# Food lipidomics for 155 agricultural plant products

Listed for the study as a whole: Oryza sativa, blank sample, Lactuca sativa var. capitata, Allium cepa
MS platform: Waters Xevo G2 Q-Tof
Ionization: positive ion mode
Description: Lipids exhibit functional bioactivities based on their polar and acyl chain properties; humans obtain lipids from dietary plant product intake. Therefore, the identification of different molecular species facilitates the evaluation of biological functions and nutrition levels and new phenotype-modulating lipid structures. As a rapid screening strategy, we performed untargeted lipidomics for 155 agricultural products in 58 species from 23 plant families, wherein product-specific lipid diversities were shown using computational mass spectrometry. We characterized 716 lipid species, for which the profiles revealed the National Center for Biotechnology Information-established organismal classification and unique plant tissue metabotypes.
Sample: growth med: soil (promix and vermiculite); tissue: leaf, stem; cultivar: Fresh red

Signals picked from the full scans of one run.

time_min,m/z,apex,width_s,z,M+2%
9.01,285.257,4.4e2,6,-,-
9.01,940.852,3.9e2,6,-,-
9.01,688.478,3.5e2,7,-,-
9.01,575.504,3.0e2,4,-,-
9.03,708.656,1.4e3,6,-,-
9.03,1022.887,1.2e3,5,-,-
9.03,1033.823,1.1e3,7,-,-
9.03,327.301,5.8e2,5,-,-
9.03,1395.248,4.0e2,8,-,-
9.03,338.340,3.5e2,17,-,-
9.03,763.756,2.8e2,9,-,-
9.04,871.566,1.3e3,5,-,-
9.04,864.802,1.1e3,10,1,-
9.04,695.631,7.5e2,6,-,-
9.04,736.737,5.6e2,4,-,-
9.04,411.394,5.3e2,6,-,-
9.04,940.829,4.8e2,7,-,-
9.04,722.709,3.8e2,7,-,-
9.04,205.195,3.5e2,8,-,-
9.04,779.754,2.6e2,3,1,-
9.06,978.844,4.5e2,5,-,-
9.06,717.445,4.2e2,4,-,-
9.07,890.817,6.9e2,12,-,-
9.07,748.682,6.0e2,2,1,-
9.07,933.806,4.6e2,3,-,-
9.07,427.379,3.3e2,7,-,-
9.07,1395.279,1.0e3,3,1,-
9.07,690.499,8.2e2,10,-,-
9.07,758.571,5.7e2,30,-,-
9.07,711.605,4.7e2,7,-,-
9.07,747.690,4.5e2,3,-,-
9.08,1023.874,4.3e2,5,1,-
9.08,955.852,2.7e2,4,-,-
9.08,199.167,2.5e2,13,-,-
9.09,969.852,1.5e3,5,-,-
9.09,391.285,1.2e3,10,-,-
9.09,949.763,3.9e2,5,-,-
9.09,167.035,3.4e2,6,-,-
9.10,933.782,1.0e3,4,-,-
9.10,537.438,5.7e2,11,-,-
9.10,171.149,5.5e2,5,-,-
9.10,944.853,4.3e2,5,-,-
9.10,131.107,2.6e2,4,-,-
9.11,719.724,4.8e2,7,-,-
9.11,713.702,3.3e2,6,-,-
9.13,395.355,6.7e2,7,-,-
9.13,738.729,2.8e2,5,-,-
9.14,1068.735,1.3e3,8,-,-
9.14,983.815,6.9e2,6,1,-
9.14,1034.844,5.6e2,3,-,-
9.14,782.570,4.6e2,7,1,-
9.14,1048.888,4.2e2,6,-,-
9.15,716.521,2.6e2,6,-,-
9.16,1048.919,2.6e2,12,-,-
9.18,1067.738,1.6e3,8,-,-
9.18,781.733,4.1e2,3,-,-
9.18,1108.971,3.0e2,6,-,-
9.18,1095.925,2.8e2,5,-,-
9.18,199.170,2.6e2,5,-,-
9.18,777.776,2.5e2,10,-,-
9.20,922.647,5.5e2,7,-,-
9.20,613.556,5.1e2,6,-,-
9.20,630.608,4.4e2,7,-,-
9.20,835.730,4.1e2,7,1,-
9.20,983.793,3.9e2,8,-,-
9.20,1036.876,3.7e2,6,-,-
9.20,1108.914,3.2e2,8,-,-
9.20,894.540,2.9e2,7,-,-
9.20,207.157,2.8e2,7,-,-
9.21,997.803,1.0e3,7,-,-
9.21,694.632,5.5e2,5,-,-
9.21,920.647,5.0e2,7,-,-
9.21,975.815,4.0e2,7,1,101
9.23,1013.774,3.4e2,6,-,-
9.23,1109.944,3.0e2,5,-,-
9.24,1006.860,3.7e2,7,-,-
9.24,663.599,3.4e2,8,-,-
9.24,1085.729,2.9e2,6,-,-
9.25,955.854,1.5e3,8,1,-
9.25,391.278,1.1e3,3,-,-
9.25,852.798,8.5e2,7,1,-
9.25,730.739,4.1e2,3,-,-
9.25,691.510,4.0e2,3,-,-
9.25,690.625,3.0e2,7,-,-
9.26,1081.713,9.1e2,11,-,-
9.26,1023.904,8.9e2,8,-,-
9.26,690.488,8.0e2,8,-,-
9.26,483.493,5.4e2,6,-,-
9.26,594.630,4.3e2,6,-,-
9.26,998.836,3.5e2,7,-,-
9.26,689.621,3.4e2,13,-,-
9.26,611.544,3.0e2,7,-,-
9.27,879.842,6.7e2,5,-,-
9.27,688.495,5.0e2,11,1,-
9.27,996.868,4.8e2,8,-,-
9.27,677.624,3.8e2,4,-,-
9.28,879.818,1.1e3,6,-,-
9.28,729.732,1.0e3,6,-,-
9.30,147.933,8.9e2,5,-,-
9.30,593.626,5.3e2,3,-,-
